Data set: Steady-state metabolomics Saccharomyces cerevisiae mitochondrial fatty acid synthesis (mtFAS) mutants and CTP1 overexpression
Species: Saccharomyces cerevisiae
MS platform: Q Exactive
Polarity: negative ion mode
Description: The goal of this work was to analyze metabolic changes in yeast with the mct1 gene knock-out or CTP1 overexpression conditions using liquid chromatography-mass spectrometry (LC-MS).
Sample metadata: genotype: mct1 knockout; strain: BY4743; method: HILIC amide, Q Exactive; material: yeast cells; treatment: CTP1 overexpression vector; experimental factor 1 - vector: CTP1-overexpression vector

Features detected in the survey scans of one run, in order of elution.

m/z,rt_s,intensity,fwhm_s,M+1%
82.041,137,3.2e6,2,-
197.083,137,2.7e6,11,-
91.034,137,2.0e6,11,-
219.089,137,1.5e6,25,-
131.062,137,1.8e6,19,-
82.954,137,6.9e6,4,-
357.156,137,2.5e6,8,-
554.310,138,4.6e6,2,-
943.580,138,2.5e6,5,57
343.140,138,1.1e7,11,-
273.089,138,6.7e6,12,20
528.286,138,4.0e6,3,36
558.332,138,3.7e6,5,-
340.140,138,3.6e6,9,23
241.073,138,3.5e6,15,-
519.321,138,2.8e6,9,-
277.123,138,1.9e6,11,-
452.266,138,1.6e6,7,-
82.030,138,5.9e6,1,-
97.041,138,5.6e6,11,-
540.319,139,4.3e6,5,-
150.068,139,9.9e6,14,10
119.062,139,4.3e6,19,-
81.046,139,3.8e6,18,-
117.046,139,2.7e6,20,-
108.057,139,4.7e6,17,-
132.061,139,2.4e6,9,-
82.041,140,4.9e6,3,-
344.144,140,2.1e6,3,-
185.083,140,6.3e6,18,-
576.342,140,2.2e6,5,32
82.030,141,6.1e6,3,-
82.030,142,5.6e6,2,-
82.041,143,5.2e6,3,-
119.049,143,1.7e6,2,-
91.034,143,1.8e6,8,-
333.111,144,2.0e6,3,-
512.299,144,1.6e6,9,-
96.057,145,6.4e6,12,-
82.030,145,5.6e6,2,-
134.895,145,8.6e6,2,-
136.892,145,2.6e6,2,-
226.110,145,1.8e6,16,-
82.041,146,4.8e6,3,-
150.068,146,7.6e6,6,-
580.326,146,1.5e6,7,-
271.228,147,3.6e6,6,-
283.264,147,1.9e6,5,-
173.083,147,7.7e6,19,-
82.030,147,4.6e6,2,-
214.110,147,2.1e6,7,-
131.041,148,3.7e6,2,-
120.021,149,8.6e6,2,-
97.005,149,4.7e6,2,-
121.028,149,4.6e6,2,-
104.026,149,3.9e6,7,-
118.005,149,3.9e6,2,-
132.021,149,3.6e6,3,-
144.044,149,2.8e6,2,-
124.016,149,2.8e6,2,-
145.016,149,2.6e6,4,-
133.016,149,2.3e6,1,-
130.029,149,1.7e6,1,-
214.093,149,1.9e6,13,-
449.150,149,2.7e6,2,-
121.056,149,2.5e6,10,-
281.249,151,1.9e6,3,-
143.108,151,2.7e6,3,-
112.986,151,2.3e6,2,-
265.121,151,1.7e6,5,-
158.047,151,1.0e7,18,-
182.047,151,8.2e6,4,-
161.047,151,7.8e6,21,-
143.037,151,7.3e6,8,-
107.038,151,7.0e6,9,-
108.040,151,6.1e6,2,-
200.058,151,5.6e6,18,-
146.047,151,4.5e6,18,-
181.052,151,3.5e6,10,-
173.066,151,2.5e6,15,-
176.058,151,2.3e6,21,-
108.034,151,2.2e6,2,-
215.069,151,2.1e6,6,-
209.058,151,1.7e6,6,-
251.069,151,1.6e6,12,-
211.074,151,8.3e6,18,10
170.047,151,7.9e6,2,-
238.085,151,4.3e6,4,-
185.047,151,3.5e6,21,-
212.058,151,3.2e6,18,-
208.063,151,2.2e6,25,-
239.069,151,1.9e6,4,-
114.010,151,1.9e6,5,-
226.093,151,1.6e6,10,-
221.058,151,1.5e6,7,-
187.074,152,4.5e6,19,-
249.089,152,2.7e6,26,-
282.111,152,2.3e6,4,-
262.085,152,1.9e6,6,-
106.047,152,1.8e6,4,-
298.138,152,4.7e6,2,-
478.294,152,6.2e6,2,-
255.233,153,3.1e6,3,-
134.047,153,1.7e6,6,-
82.041,153,5.1e6,5,-
274.076,154,3.2e6,3,-
333.111,154,1.8e6,1,-
254.116,154,2.4e6,4,-
116.051,154,2.4e6,4,-
280.131,154,2.3e6,2,-
307.143,154,2.1e6,1,-
241.121,154,2.0e6,5,-
263.105,154,1.9e6,2,-
332.138,154,1.9e6,2,-
185.058,154,1.8e6,17,-
270.111,154,1.5e6,2,-
307.106,154,1.5e6,3,-
223.074,155,6.2e6,21,-
145.016,155,2.3e6,2,-
173.058,155,2.1e6,14,-
90.013,155,1.9e6,3,-
145.040,155,1.8e6,4,-
194.047,155,1.5e6,5,-
184.063,156,9.7e6,21,-
196.063,156,9.2e6,21,-
147.032,156,8.2e6,13,-
106.045,156,7.9e6,13,-
159.032,156,7.6e6,13,-
188.058,156,5.7e6,21,-
141.021,156,5.1e6,2,-
111.020,156,3.5e6,16,-
229.084,156,3.5e6,13,-
144.021,156,3.1e6,2,-
197.058,156,3.0e6,11,-
186.042,156,2.7e6,18,-
119.037,156,2.6e6,21,-
135.020,156,2.6e6,19,-
135.945,156,2.2e6,13,-
183.031,156,1.8e6,15,-
94.005,156,1.7e6,6,-
162.056,156,1.8e6,6,-
253.217,156,3.8e6,3,-
273.090,156,2.3e6,2,-
291.045,156,1.5e6,5,-
174.031,157,1.6e6,11,-
326.093,157,1.5e6,5,-
478.294,157,5.5e6,5,-
552.331,157,5.4e6,4,-
82.030,157,3.2e6,6,-
287.223,157,2.4e6,4,-
238.109,157,2.1e6,8,-
254.116,157,1.9e6,4,-
137.047,157,1.9e6,10,-
333.111,157,1.7e6,2,-
224.058,157,1.6e6,13,-
571.290,158,2.7e6,6,-
138.031,158,2.4e6,12,-
252.100,158,9.9e6,11,-
237.090,158,9.3e6,21,14
264.100,158,6.2e6,5,-
227.105,158,5.9e6,3,-
134.060,158,5.4e6,23,-
148.063,158,5.3e6,18,-
199.074,158,5.2e6,18,-
266.116,158,4.3e6,8,-
201.090,158,4.3e6,6,-
250.085,158,4.0e6,3,-
305.127,158,3.8e6,1,-
291.111,158,3.8e6,2,-
279.111,158,3.7e6,10,-
253.084,158,3.2e6,13,-
240.100,158,3.2e6,4,-
278.116,158,3.2e6,4,-
293.127,158,2.9e6,1,-
276.100,158,2.7e6,12,-
235.074,158,2.7e6,11,-
226.085,158,2.7e6,18,-
303.111,158,2.4e6,3,-
268.095,158,2.2e6,3,-
317.127,158,2.0e6,6,-
290.116,158,1.9e6,3,-
267.111,158,1.9e6,4,-
268.132,158,1.8e6,3,-
344.137,158,1.7e6,5,-
292.132,158,1.7e6,4,-
307.143,158,1.7e6,3,-
265.084,158,1.6e6,8,-
242.069,158,1.6e6,3,-
309.122,158,1.6e6,6,-
163.099,158,1.5e6,5,-
310.099,159,2.8e6,4,30
117.929,159,2.6e6,16,-
96.964,159,1.8e6,14,-
315.100,160,5.4e6,5,-
145.087,160,1.5e6,7,-
106.038,161,7.0e6,3,-
479.161,161,2.7e6,4,-
99.020,161,6.1e6,10,-
179.035,162,2.3e6,6,-
427.322,162,1.7e6,5,-
